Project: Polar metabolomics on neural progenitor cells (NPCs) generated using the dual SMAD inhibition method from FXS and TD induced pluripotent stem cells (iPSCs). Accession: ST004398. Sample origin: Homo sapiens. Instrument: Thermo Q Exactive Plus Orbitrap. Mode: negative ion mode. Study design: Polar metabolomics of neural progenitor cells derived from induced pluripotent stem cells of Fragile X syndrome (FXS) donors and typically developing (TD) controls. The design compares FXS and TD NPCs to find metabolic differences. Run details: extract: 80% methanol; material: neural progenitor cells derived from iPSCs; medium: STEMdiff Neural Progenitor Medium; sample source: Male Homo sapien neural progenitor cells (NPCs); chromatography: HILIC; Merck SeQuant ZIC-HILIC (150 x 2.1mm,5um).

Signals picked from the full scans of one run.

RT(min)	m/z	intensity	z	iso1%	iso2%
8.54	304.061	1.7e5	-	-	-
8.54	372.971	1.7e5	-	-	-
8.54	330.054	1.1e5	-	-	-
8.55	191.057	4.2e5	-	-	-
8.55	146.038	4.1e5	-	-	-
8.55	212.094	3.6e5	-	-	-
8.55	207.014	3.6e5	-	-	-
8.55	179.056	3.5e5	-	-	-
8.55	151.050	3.5e5	-	-	-
8.55	242.104	2.9e5	-	-	-
8.55	328.035	2.9e5	-	-	-
8.55	459.086	2.7e5	1	13	-
8.55	230.104	2.7e5	-	-	-
8.55	174.078	2.6e5	-	-	-
8.55	215.093	2.3e5	-	-	-
8.55	182.046	2.3e5	-	-	-
8.55	192.022	2.2e5	-	-	-
8.55	162.030	2.1e5	-	-	-
8.55	137.054	2.1e5	-	-	-
8.55	188.093	2.0e5	-	-	-
8.55	218.104	1.9e5	-	-	-
8.55	170.996	1.9e5	-	-	-
8.55	180.077	1.9e5	-	-	-
8.55	122.024	1.8e5	-	-	-
8.55	344.032	1.8e5	-	-	-
8.55	100.003	1.8e5	-	-	-
8.55	267.100	1.7e5	-	-	-
8.55	227.068	1.6e5	-	-	-
8.55	216.052	1.6e5	-	-	-
8.55	219.088	1.6e5	-	-	-
8.55	164.071	1.5e5	-	-	-
8.55	136.014	1.5e5	-	-	-
8.55	147.055	1.5e5	-	-	-
8.55	212.057	1.5e5	-	-	-
8.55	126.018	1.5e5	-	-	-
8.55	268.095	1.5e5	-	-	-
8.55	306.130	1.5e5	-	-	-
8.55	153.066	1.4e5	-	-	-
8.55	153.030	1.4e5	-	-	-
8.55	234.099	1.4e5	-	-	-
8.55	141.066	1.3e5	-	-	-
8.55	306.111	1.3e5	-	-	-
8.55	264.100	1.2e5	-	-	-
8.55	199.097	1.2e5	-	-	-
8.55	281.116	1.2e5	-	-	-
8.56	497.096	2.4e5	-	-	-
8.56	321.037	2.3e5	-	-	-
8.56	390.981	1.3e5	-	-	-
8.58	337.078	7.1e5	1	10	-
8.58	338.074	2.4e5	-	-	-
8.58	382.100	1.5e5	-	-	-
8.58	344.060	1.3e5	-	-	-
8.58	521.133	2.0e5	1	16	-
8.58	337.051	1.6e5	-	-	-
8.58	250.093	1.2e5	-	-	-
8.60	350.073	9.9e5	1	12	-
8.60	315.069	5.3e5	1	11	19
8.60	337.063	4.0e5	-	-	-
8.60	205.159	3.0e5	-	-	-
8.60	110.984	1.7e5	-	-	-
8.60	331.055	1.6e5	-	-	-
8.60	250.019	1.4e5	-	-	-
8.61	489.143	2.0e5	1	14	-
8.61	511.125	1.7e5	1	13	-
8.63	168.027	9.9e5	-	-	-
8.63	147.042	6.0e5	-	-	-
8.63	383.084	1.4e5	-	-	-
8.63	498.134	1.1e5	1	26	-
8.65	343.076	6.1e5	1	16	-
8.65	351.094	1.5e5	-	-	-
8.65	249.150	1.5e5	-	-	-
8.67	90.008	9.9e5	-	-	-
8.67	177.040	4.9e5	-	-	-
8.67	178.061	4.7e5	-	-	-
8.67	161.082	4.7e5	-	-	-
8.67	96.055	4.4e5	-	-	-
8.67	146.054	4.0e5	-	-	-
8.67	158.071	3.9e5	-	-	-
8.67	196.062	3.8e5	-	-	-
8.67	241.084	3.3e5	-	-	-
8.67	223.073	3.1e5	-	-	-
8.67	151.062	2.5e5	-	-	-
8.67	224.094	2.1e5	-	-	-
8.67	96.992	1.8e5	-	-	-
8.67	269.116	1.6e5	-	-	-
8.67	297.111	1.5e5	-	-	-
8.67	97.106	1.5e5	-	-	-
8.67	229.073	1.5e5	-	-	-
8.67	259.095	1.5e5	-	-	-
8.67	146.027	1.3e5	-	-	-
8.67	240.100	1.2e5	-	-	-
8.67	234.063	1.2e5	-	-	-
8.67	223.083	1.1e5	-	-	-
8.68	329.112	9.7e5	1	20	8
8.68	371.071	3.2e5	1	23	-
8.68	238.073	1.1e5	-	-	-
8.70	94.003	8.5e5	-	-	-
8.70	115.014	7.3e5	-	-	-
8.70	152.046	6.8e5	-	-	-
8.70	138.066	6.3e5	-	-	-
